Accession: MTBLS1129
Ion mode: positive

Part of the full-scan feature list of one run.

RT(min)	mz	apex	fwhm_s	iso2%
0.55	393.001	9.9e3	3	-
0.55	136.024	9.5e3	2	-
0.55	309.048	8.6e3	2	-
0.55	119.018	6.9e3	1	-
0.55	365.007	5.3e3	2	-
0.55	353.012	4.6e3	3	-
0.55	229.049	4.5e3	3	-
0.55	414.980	3.8e3	2	-
0.55	520.979	3.8e3	2	-
0.55	260.043	3.6e3	2	-
0.55	191.982	3.6e3	3	-
0.55	172.045	3.5e3	2	-
0.55	339.007	3.5e3	2	-
0.55	316.988	3.3e3	4	-
0.55	267.979	2.9e3	3	-
0.55	399.003	2.9e3	2	-
0.55	180.034	2.8e3	3	-
0.55	466.940	2.7e3	2	-
0.55	565.009	2.5e3	2	-
0.55	146.996	2.4e3	2	-
0.56	206.033	8.7e3	3	-
0.56	167.509	8.6e3	3	-
0.56	459.008	6.2e3	2	-
0.56	377.026	5.8e3	3	-
0.56	154.033	5.5e3	2	-
0.56	173.009	3.8e3	2	-
0.56	408.973	3.7e3	2	-
0.56	183.007	3.4e3	2	-
0.56	354.935	2.9e3	3	-
0.56	395.032	2.9e3	2	-
0.56	505.001	2.6e3	2	25
0.56	348.976	2.4e3	4	-
0.56	203.520	2.4e3	3	-
0.56	193.931	2.1e3	3	-
0.56	297.020	2.0e3	2	-
0.56	407.965	2.0e3	3	-
0.56	343.995	1.9e3	3	-
0.56	158.504	7.8e3	3	-
0.56	320.980	5.2e3	3	-
0.56	148.042	4.4e3	3	-
0.56	145.048	4.2e3	2	-
0.56	332.997	3.2e3	3	-
0.56	354.941	3.0e3	3	-
0.56	406.030	2.7e3	2	-
0.56	249.046	2.6e3	4	-
0.56	431.976	2.5e3	3	-
0.56	180.541	2.3e3	2	-
0.56	413.974	2.2e3	3	-
0.56	259.519	2.1e3	2	-
0.57	362.009	6.1e3	4	-
0.57	346.030	2.4e3	1	-
0.57	177.025	2.1e3	9	-
0.57	369.948	1.9e3	5	-
0.57	96.044	1.9e3	2	-
0.58	439.006	3.2e3	3	-
0.58	135.027	2.2e3	2	-
0.59	324.044	5.4e3	2	-
0.59	317.981	4.4e3	6	-
0.59	276.953	2.6e3	3	-
0.59	302.005	2.6e3	5	-
0.59	223.962	1.9e3	5	-
0.59	295.064	1.0e4	3	-
0.59	272.967	8.4e3	3	-
0.59	408.998	4.0e3	2	-
0.59	311.031	3.3e3	2	-
0.59	394.983	3.2e3	3	-
0.59	216.017	3.0e3	2	-
0.59	120.019	2.7e3	3	-
0.59	379.001	2.3e3	2	-
0.59	280.033	2.3e3	2	-
0.59	96.960	1.9e3	187	-
0.59	208.974	1.9e3	2	-
0.59	181.008	1.9e3	3	-
0.59	94.039	1.8e3	3	-
0.60	205.021	1.1e4	3	-
0.60	258.943	7.7e3	3	-
0.60	357.036	6.5e3	2	-
0.60	117.518	6.4e3	3	-
0.60	239.009	5.6e3	3	-
0.60	374.027	5.4e3	2	-
0.60	126.523	3.0e3	3	-
0.60	108.513	2.9e3	1	-
0.60	297.025	2.3e3	3	-
0.60	350.952	2.7e3	3	-
0.60	276.957	2.6e3	6	-
0.60	334.976	2.1e3	2	-
0.61	350.957	2.7e3	3	-
0.62	255.003	4.0e3	2	-
0.63	229.152	8.1e3	4	-
0.64	229.155	8.1e3	2	-
0.64	218.980	3.0e3	5	-
0.65	150.077	2.3e3	3	-
0.66	405.209	8.7e3	3	-
0.66	282.119	6.9e3	4	-
0.66	255.942	6.0e3	4	-
0.66	223.032	2.6e3	3	-
0.67	223.029	2.4e3	3	-
0.67	136.060	5.4e3	6	-
0.67	158.154	5.1e3	3	-
0.67	236.992	3.9e3	4	-
0.67	165.045	3.4e3	8	-
0.68	130.049	1.2e4	3	-
0.68	153.039	6.8e3	3	-
0.68	273.041	6.2e3	4	-
0.68	250.083	2.4e3	2	-
0.68	227.035	4.5e3	3	-
0.68	232.013	2.9e3	2	-
0.68	167.996	2.6e3	3	-
0.68	257.059	2.5e3	3	-
0.69	241.153	3.3e3	3	-
0.71	139.987	4.2e3	89	-
0.73	200.995	3.1e3	96	-
0.73	216.089	2.7e3	5	-
0.73	266.888	2.0e3	3	-
0.73	112.978	4.8e3	12	-
0.73	307.910	2.2e3	13	-
0.74	248.149	7.8e3	6	-
0.74	298.040	4.8e3	12	-
0.74	231.907	2.8e3	14	-
0.75	169.045	4.6e3	18	-
0.75	239.966	3.5e3	3	-
0.75	191.939	1.8e3	12	-
0.76	182.985	3.3e3	15	-
0.76	344.875	2.0e3	11	-
0.76	189.052	1.8e3	13	-
0.77	255.945	8.4e3	11	-
0.77	272.933	3.4e3	9	-
0.77	275.987	2.4e3	9	-
0.77	282.907	2.4e3	11	-
0.78	239.969	3.3e3	3	-
0.78	206.048	7.3e3	5	-
0.78	274.965	3.8e3	13	-
0.79	257.975	1.0e4	10	-
0.79	172.999	4.2e3	18	-
0.79	130.017	3.9e3	11	-
0.79	271.913	2.4e3	4	-
0.79	255.000	4.5e3	22	-
0.81	204.044	3.3e3	6	-
0.81	218.980	3.0e3	4	-
0.81	210.021	2.0e3	3	-
0.81	152.056	9.9e3	10	-
0.81	412.979	3.3e3	6	-
0.81	195.047	2.6e3	5	-
0.82	181.025	1.0e4	4	-
0.82	171.534	7.3e3	5	-
0.82	346.019	3.8e3	6	-
0.82	388.066	2.6e3	6	-
0.82	347.037	3.4e3	6	-
0.82	380.993	2.3e3	4	-
0.82	210.018	2.3e3	5	-
0.82	364.067	1.9e3	10	-
0.83	313.052	5.6e3	6	21
0.83	227.075	5.4e3	2	-
0.83	397.004	2.3e3	6	-
0.83	113.034	1.1e4	5	-
0.83	162.529	3.9e3	5	-
0.83	180.539	2.2e3	6	-
0.83	196.985	2.1e3	6	-
0.84	216.017	5.7e3	3	-
0.85	156.979	2.9e3	3	-
0.85	464.096	2.1e3	3	-
0.85	409.022	2.0e3	4	-
0.85	258.130	4.2e3	8	-
0.85	121.064	2.5e3	4	-
0.85	198.007	2.4e3	3	-
0.85	307.908	1.9e3	6	-
0.86	91.053	8.3e3	4	-
0.86	401.099	2.4e3	2	-
0.86	95.049	1.1e4	6	-
0.86	283.024	6.3e3	4	-
0.86	349.984	5.2e3	5	-
0.86	317.997	4.4e3	4	-
0.86	204.060	4.4e3	3	-
0.86	274.965	2.9e3	2	-
0.86	367.993	2.4e3	5	-
0.87	301.075	2.6e3	22	-
0.87	271.920	1.8e3	3	-
0.88	254.997	3.7e3	3	-
0.88	250.077	3.2e3	5	-
0.89	378.034	2.6e3	6	-
0.90	256.980	2.4e3	3	-
0.90	323.090	2.3e3	7	-
0.90	344.058	7.9e3	6	-
0.90	173.029	6.3e3	2	-
0.90	331.001	2.6e3	3	-
0.91	322.076	8.5e3	6	-
0.91	132.102	8.4e3	3	-
0.91	272.960	8.1e3	3	-
0.91	360.024	7.2e3	6	-
0.91	202.038	4.8e3	3	-
0.91	419.060	4.0e3	6	-
0.91	304.066	3.8e3	6	-
0.91	180.515	3.0e3	6	-
0.91	286.054	1.9e3	4	-
0.92	331.994	3.3e3	4	-
0.92	189.520	3.1e3	7	-
0.92	233.043	2.0e3	3	-
0.92	86.096	7.5e3	3	-
0.92	234.065	1.9e3	2	-
0.93	248.149	1.1e4	7	-
0.93	279.092	6.7e3	59	-
0.93	186.921	2.0e3	43	-
0.95	195.961	5.3e3	88	-
0.95	239.966	3.5e3	7	-
0.96	218.974	2.7e3	4	-
0.96	255.945	9.1e3	4	-
0.96	145.001	4.6e3	25	-
0.96	173.000	4.3e3	15	-
0.96	112.006	3.0e3	68	-
0.97	176.036	5.6e3	4	-
0.97	239.969	3.3e3	3	-
0.97	250.080	3.0e3	6	-
0.97	275.983	2.9e3	9	-
0.97	307.910	2.2e3	3	-
0.97	344.874	2.1e3	4	-
0.97	220.166	2.0e3	3	-
0.97	282.907	2.5e3	4	-
0.98	267.059	2.3e3	3	-
1.00	347.149	4.6e3	2	-
1.00	327.053	3.8e3	4	-
1.00	200.076	3.6e3	4	-
1.00	238.036	2.7e3	3	-
1.00	259.114	2.4e3	2	-
1.00	360.181	2.2e3	2	-
1.00	275.090	8.5e3	4	-
1.00	300.006	7.5e3	4	-
1.00	359.042	5.3e3	4	-
1.00	233.043	5.0e3	3	-
1.00	301.142	4.1e3	2	-
1.00	343.067	2.9e3	4	-
1.00	341.031	2.5e3	4	-
1.00	251.055	2.2e3	3	-
1.00	432.233	2.2e3	3	-
1.00	399.110	1.9e3	3	-
1.01	234.065	5.4e3	4	-
1.01	385.128	2.7e3	7	-
1.01	470.186	2.6e3	3	-
1.01	268.020	2.6e3	3	-
1.01	376.035	2.4e3	4	-
1.02	194.154	1.1e4	54	-
1.02	318.878	1.1e4	2	-
1.02	280.099	9.8e3	1	-
1.02	77.038	8.7e3	2	-
1.02	151.035	8.1e3	2	-
1.02	231.908	8.0e3	22	-
1.02	100.112	7.7e3	2	-
1.02	368.847	5.9e3	2	-
1.02	133.103	3.6e3	3	-
1.02	428.002	3.4e3	2	-
1.02	135.118	3.2e3	1	-
1.02	256.951	2.3e3	8	-
1.02	302.037	2.3e3	5	-
1.02	165.980	2.2e3	2	-
1.02	149.953	2.1e3	2	-
1.02	334.851	2.0e3	1	-
1.02	168.027	1.9e3	7	-
1.03	266.882	2.1e3	7	-
1.04	250.080	2.8e3	6	-
1.04	249.918	1.9e3	2	-
1.06	236.989	3.0e3	3	-
1.07	322.970	1.9e3	18	-
1.07	218.974	2.5e3	3	-
1.08	158.961	5.5e3	29	-
1.08	258.130	3.5e3	11	-
1.09	189.007	3.8e3	3	-
1.10	255.000	4.4e3	7	-
1.10	216.086	2.7e3	3	-
1.11	241.995	3.2e3	12	-
1.12	218.977	2.9e3	3	-
1.12	220.166	2.8e3	4	-
1.13	282.907	3.0e3	7	-
1.14	186.033	2.0e3	6	-
1.14	308.954	4.0e3	32	-
1.15	261.898	1.9e3	27	-
1.15	239.966	4.2e3	3	-
1.15	271.920	3.1e3	3	-
1.15	218.974	2.9e3	3	-
1.16	236.986	3.2e3	3	-
1.17	220.166	2.7e3	5	-
1.17	175.048	2.1e3	5	-
1.18	220.169	2.9e3	4	-
1.19	254.997	4.6e3	4	-
1.21	255.000	4.4e3	2	-
1.22	302.926	2.0e3	18	-
1.22	185.557	3.4e3	3	-
1.23	241.995	2.9e3	4	-
1.24	290.086	1.0e4	5	-
1.24	218.974	3.1e3	4	-
1.25	218.151	1.0e4	14	-
1.25	216.086	3.0e3	3	-
1.26	184.002	3.6e3	41	-
1.26	263.928	3.3e3	24	-
1.26	261.898	2.2e3	6	-
1.27	348.068	1.9e3	5	-
1.28	325.919	3.4e3	47	-
1.28	289.926	6.9e3	73	-
1.29	279.907	3.1e3	48	-
1.29	309.939	2.0e3	44	-
1.29	146.975	2.2e3	46	-
1.30	218.148	1.2e4	4	-
1.30	218.974	2.7e3	2	-
1.32	239.969	4.5e3	5	-
1.32	255.000	4.5e3	5	-
1.32	220.169	3.2e3	8	-
1.32	403.913	2.2e3	32	-
1.33	230.889	3.0e3	101	-
1.34	255.945	1.2e4	28	-
1.34	218.151	1.1e4	34	-
1.34	185.559	4.3e3	89	-
1.36	173.001	4.1e3	25	-
1.36	247.952	1.9e3	6	-
1.37	271.916	2.8e3	4	-
1.37	186.033	1.9e3	11	-
1.37	272.933	4.9e3	17	-
1.37	191.939	2.1e3	124	-
1.37	302.930	1.9e3	10	-
1.38	307.907	2.4e3	14	-
1.39	275.987	3.5e3	4	-
1.40	254.997	4.3e3	3	-
1.40	259.977	2.4e3	5	-
1.40	216.086	2.9e3	4	-
1.42	236.992	3.1e3	3	-
1.42	216.083	2.7e3	3	-
1.42	261.898	2.1e3	72	-
1.42	213.970	2.0e3	19	-
1.44	215.092	7.4e3	134	-
1.44	272.936	4.7e3	4	-
1.44	165.049	3.7e3	5	-
1.46	159.027	6.9e3	7	-
1.46	368.052	2.4e3	6	-
1.46	135.029	2.0e3	6	-
1.46	322.054	7.9e3	7	-
1.46	269.086	2.0e3	4	-
1.46	483.000	1.8e3	6	-
1.47	353.041	7.5e3	6	-
1.47	284.099	7.0e3	5	-
1.47	559.150	5.6e3	4	-
1.47	229.152	5.1e3	6	-
1.47	193.006	2.6e3	10	-
1.47	429.067	2.4e3	6	-
1.47	371.050	2.9e3	6	-
1.47	412.075	2.8e3	6	-
1.48	301.075	2.1e3	6	-
1.49	307.904	2.3e3	4	-
1.49	236.986	3.3e3	4	-
1.49	216.083	2.9e3	3	-
1.50	255.000	4.6e3	4	-
1.51	218.974	2.6e3	3	-
1.52	77.039	1.1e4	1	-
1.52	88.023	9.6e3	53	-
1.52	318.878	8.5e3	1	-
1.52	100.113	8.1e3	2	-
1.52	280.098	7.9e3	3	-
1.52	350.836	6.4e3	2	-
1.52	368.847	6.0e3	2	-
1.52	297.924	5.6e3	3	-
1.52	491.826	4.7e3	2	-
1.52	101.950	4.2e3	2	-
1.52	361.867	2.9e3	1	-
1.52	482.820	2.5e3	1	-
1.52	256.950	2.2e3	6	-
1.52	334.853	2.2e3	3	-
1.52	250.940	2.0e3	1	-
1.53	239.966	4.3e3	4	-
1.53	182.985	3.8e3	129	-
1.53	275.987	3.6e3	5	-
1.53	167.549	2.1e3	58	-
1.54	242.002	2.7e3	4	-
1.54	357.078	3.7e3	83	-
1.55	220.166	2.9e3	5	-
1.55	165.047	3.8e3	16	-
1.55	218.977	2.9e3	2	-
1.55	188.060	2.3e3	3	-
1.55	301.077	2.3e3	6	-
1.56	111.009	2.9e3	93	-
1.57	272.933	4.9e3	5	-
1.57	218.974	2.7e3	3	-
1.58	145.001	5.7e3	93	-
1.58	231.907	4.4e3	6	-
1.58	325.919	3.2e3	37	-
1.60	239.966	4.4e3	5	-
1.60	275.984	3.2e3	2	-
1.60	247.952	2.0e3	20	-
1.60	260.925	1.9e3	65	-
1.63	216.086	3.0e3	8	-
1.64	279.907	3.2e3	14	-
1.64	247.167	2.5e3	32	-
1.66	263.928	3.5e3	31	-
1.67	297.922	1.9e3	14	-
1.68	338.948	4.0e3	52	-
1.69	420.902	2.1e3	38	-
1.70	278.935	1.9e3	14	-
1.70	255.000	5.4e3	4	-
1.70	308.955	4.2e3	24	-
1.70	147.989	3.9e3	117	-
1.70	236.986	3.4e3	9	-
1.70	322.971	2.2e3	33	-
1.71	162.007	7.6e3	110	-
1.71	403.908	2.0e3	9	-
1.71	292.978	1.9e3	8	-
